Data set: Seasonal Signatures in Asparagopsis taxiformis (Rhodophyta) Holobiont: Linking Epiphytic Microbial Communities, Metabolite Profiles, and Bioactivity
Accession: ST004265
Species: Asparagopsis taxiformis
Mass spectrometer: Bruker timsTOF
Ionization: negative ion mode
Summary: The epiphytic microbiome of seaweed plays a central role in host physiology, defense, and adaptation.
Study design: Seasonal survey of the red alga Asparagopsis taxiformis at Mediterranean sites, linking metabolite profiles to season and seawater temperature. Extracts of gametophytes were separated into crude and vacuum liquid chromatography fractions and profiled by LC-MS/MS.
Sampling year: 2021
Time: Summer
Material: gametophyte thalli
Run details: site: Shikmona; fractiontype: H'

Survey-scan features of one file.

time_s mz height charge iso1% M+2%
325 498.1253 1.9e3 - - -
325 554.6755 1.3e3 - - -
327 418.6777 2.0e3 - - -
328 220.1468 3.3e3 - - -
328 355.1504 2.5e3 - - -
330 480.8151 2.5e3 - - -
330 478.8177 2.3e3 - - -
330 598.6850 2.2e3 - - -
330 380.7136 2.0e3 - - -
330 461.1148 1.6e3 - - -
330 371.6780 1.4e3 - - -
331 440.9950 3.4e3 - - -
331 646.5035 2.7e3 - - -
331 638.5123 2.6e3 - - -
331 470.6731 2.6e3 - - -
331 621.0217 2.1e3 - - -
331 308.1501 2.1e3 - - -
332 228.8132 3.5e3 - - -
332 408.7131 3.4e3 - - -
334 406.7147 3.0e3 - - -
334 512.6834 1.8e3 - - -
335 496.5892 2.8e3 - - -
335 490.5961 2.6e3 - - -
335 266.1401 2.4e3 - - -
335 347.1254 1.9e3 - - -
335 356.7174 1.8e3 - - -
335 189.0770 1.6e3 - - -
336 448.6644 3.1e3 - - -
336 456.6589 2.6e3 - - -
337 504.6800 3.8e3 - - -
337 496.6878 3.4e3 - - -
339 204.9134 1.4e3 - - -
340 474.7492 3.2e3 - - -
340 476.7468 3.1e3 - - -
340 428.8023 3.1e3 - - -
340 140.9781 2.5e3 - - -
340 416.6802 1.8e3 - - -
340 400.7486 1.7e3 - - -
341 487.9843 3.8e3 - - -
341 398.6692 3.6e3 - - -
